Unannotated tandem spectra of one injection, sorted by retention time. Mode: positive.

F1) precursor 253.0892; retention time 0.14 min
195.0360 999
116.9682 704
59.0627 443
253.0908 110
134.9787 58
88.9375 41

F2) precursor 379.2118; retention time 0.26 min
214.9408 999
149.0141 500
258.9418 268
256.9499 255
256.9815 131
196.9314 97
154.9240 88
232.9513 75
172.9330 69
296.9392 66
318.9816 63
274.9951 59
318.9538 55
101.0536 40

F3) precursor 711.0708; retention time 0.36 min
338.0501 999
497.0578 806
444.0570 794
499.0590 787
336.0526 671
446.0539 585
391.0528 567
285.0469 406
340.0468 346
605.0605 297
711.0637 288
393.0489 248
283.0515 242
442.0640 235
389.0565 230
552.0630 166
495.0618 163
603.0627 150
658.0622 133
177.0441 129
550.0675 92
179.0401 73
287.0428 72
550.0468 50
232.0432 49
230.0447 48

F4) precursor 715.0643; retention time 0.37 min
468.9209 999
410.9504 794
632.9213 745
269.0002 742
550.9952 572
244.9537 518
550.9440 450
492.9659 387
468.9704 377
715.0699 349
574.9636 334
550.9066 307
607.0679 300
386.9945 274
490.9499 270
655.2328 267
246.9572 246
340.0430 193
329.0040 189
594.9067 170
595.0306 170
340.0504 161
506.9645 157
490.9682 154
304.9597 152
450.0326 148
447.9153 147
432.9862 145
433.0053 145
550.9233 123
550.9697 123
492.9361 116
464.9240 113
386.9168 103
387.0306 103

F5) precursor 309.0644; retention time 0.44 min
309.0652 999
144.9290 105
112.8978 50
292.2057 33
227.0289 29
227.0473 27
249.0226 21
59.0560 19
136.9373 18
150.9806 18
248.9477 17
292.2424 16
227.1185 15
210.8804 14
195.0319 10
120.9632 8
249.0375 8
227.0717 7

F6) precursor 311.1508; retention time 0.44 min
311.1482 999
59.0633 905
209.1168 265
237.1128 164
180.0793 80
191.1050 61
293.1667 60
253.0974 56
210.0900 53
255.1292 51
212.8445 48
163.1104 43
236.0780 38

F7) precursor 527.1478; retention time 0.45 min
291.0532 999
275.0580 300
527.1473 115

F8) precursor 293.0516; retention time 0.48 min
293.0526 999
233.0501 118
275.0783 77
256.9595 75
211.0668 68
112.8943 66
250.9942 49
232.9854 47
146.8706 38
233.1115 24
155.0960 19
141.0901 18

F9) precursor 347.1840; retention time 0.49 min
347.1806 999
111.0920 503
199.0615 270
198.0559 199
285.0196 132
255.1082 119
329.0205 97
136.0759 82
153.0132 70
303.0339 62
302.9617 50
276.2206 47
241.0864 44
243.0106 43
172.0719 37
168.1054 37
287.1093 36
137.0790 33
122.0929 31
215.0618 31
198.0175 30
106.0755 29
181.0470 29
173.9944 28
150.0735 26
314.1497 25
285.0368 24

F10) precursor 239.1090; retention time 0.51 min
196.1029 999
239.1081 731
194.0900 568
195.0963 458
163.0751 183
193.0830 153
105.0343 114
181.0792 104
192.0772 95
167.0757 69
180.0766 69
179.0717 48
166.0735 45

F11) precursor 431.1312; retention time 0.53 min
195.0354 999
116.9677 190
431.1310 109

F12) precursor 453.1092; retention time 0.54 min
259.0833 999
217.0159 435
453.1158 308
217.1036 82
237.1002 79
217.1544 68
238.1119 61

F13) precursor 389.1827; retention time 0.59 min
195.0372 999
389.1851 284
116.9687 270
371.0551 268
105.0707 207
106.0742 147
134.9750 68
107.0754 51
310.9952 45
152.9905 42
372.2389 41
353.2416 40

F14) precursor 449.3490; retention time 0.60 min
449.3508 999
376.2585 378
74.0977 164
388.1858 67
302.1867 39
195.0371 26
413.3098 23
302.2025 20
59.0653 19
191.0713 16

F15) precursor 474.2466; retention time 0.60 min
59.0631 999
414.2072 899
88.0767 394
387.1801 151
60.0650 124
432.2164 68
472.7456 65
105.0721 59
415.2244 51
237.1072 42

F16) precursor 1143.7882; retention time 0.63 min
393.2861 999
768.5371 778
376.2599 528
751.5115 306
1143.7897 182

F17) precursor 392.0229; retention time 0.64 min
376.2566 999
271.9440 614
149.0296 312
195.0348 114
60.0848 63

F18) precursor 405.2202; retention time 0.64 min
388.1824 999
105.0711 234
121.0649 173
106.0739 120
122.0682 92
268.1270 84
267.1220 58
147.0654 48

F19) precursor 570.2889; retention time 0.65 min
195.0359 999
570.2892 951
116.9674 120

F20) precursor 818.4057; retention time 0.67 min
415.2089 999
432.2377 481
387.1778 316
818.3990 174
404.2073 139
119.0871 90
135.0817 58
434.3105 52
281.1384 49

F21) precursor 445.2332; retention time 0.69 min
445.2336 999
59.0630 405
271.2061 86
253.1932 36

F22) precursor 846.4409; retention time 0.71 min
415.2106 999
432.2384 574
846.4375 238
119.0858 101
281.1394 68

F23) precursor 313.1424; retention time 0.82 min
149.0233 999
91.0535 670
205.0894 453
313.1463 391
295.2207 170
170.0667 155
295.2319 113
118.0839 100
228.0755 99
59.0647 96
239.0647 81
239.0850 81
161.1290 67
65.0386 53
296.1784 45
295.1931 45
278.2229 44
121.0312 43
257.2466 42

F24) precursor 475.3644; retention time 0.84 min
475.3648 999
376.2597 597
100.1127 60
302.1824 27

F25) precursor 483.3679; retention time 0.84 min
448.3514 999
466.3528 699
412.3321 676
483.3747 622
430.3291 500
411.3247 402
388.3299 372
466.3803 346
430.3502 330
402.3524 322
284.1764 318
394.3157 281
448.3737 200
283.1771 191
387.3182 186
447.3591 160
133.0890 152
287.2022 128
465.3654 122
384.3340 111
235.1633 87
429.3389 78
189.1659 78
423.3416 78
423.3590 78
402.3389 76
99.0840 75
97.0761 56
177.1166 50
137.0916 44
59.0622 44
117.0714 41

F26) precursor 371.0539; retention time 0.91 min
85.0298 999
371.0488 842
59.0621 685
195.0390 531
315.1216 473
312.2191 336
116.9682 288
315.1437 270
191.1773 263
86.0383 212
232.9780 174
148.8865 139
293.0123 130
268.2731 125
267.1623 124
101.0644 115
88.9379 72
311.2161 67
144.1054 46

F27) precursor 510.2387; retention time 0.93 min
451.1638 999
493.2069 957
395.1007 299
331.1314 251
433.1460 153
387.1957 147
475.3777 131
439.3496 113
510.2455 111
377.0901 95
175.0183 61
231.0756 52

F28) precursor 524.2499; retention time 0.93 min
451.1627 999
395.0992 202
524.2545 112
331.1290 94
387.1942 80
433.1605 69
507.2199 67
377.0914 65

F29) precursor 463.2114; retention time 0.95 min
463.2112 999
59.0620 323
376.2585 55
446.1148 35
399.3175 29
195.0437 29
445.3222 22
427.3296 20
342.8727 15

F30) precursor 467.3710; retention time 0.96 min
431.3498 999
413.3352 818
467.3701 783
449.3657 760
403.3589 514
394.0897 392
450.1504 264
395.3412 182
393.0866 109
389.3223 108
177.1253 97
59.0622 90
135.1210 89
407.1679 89
351.0881 82
109.0996 76
431.3288 76
371.3283 70
273.2609 70
291.2300 62
347.1628 61
279.2327 61
133.0893 51
449.2668 47
185.1290 45
168.9881 43
161.1301 42
344.9272 41

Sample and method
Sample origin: Homo sapiens
Clinical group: bipolar disorder (type I)
Method: positive mode QTOF
Material: fasted plasma
Title: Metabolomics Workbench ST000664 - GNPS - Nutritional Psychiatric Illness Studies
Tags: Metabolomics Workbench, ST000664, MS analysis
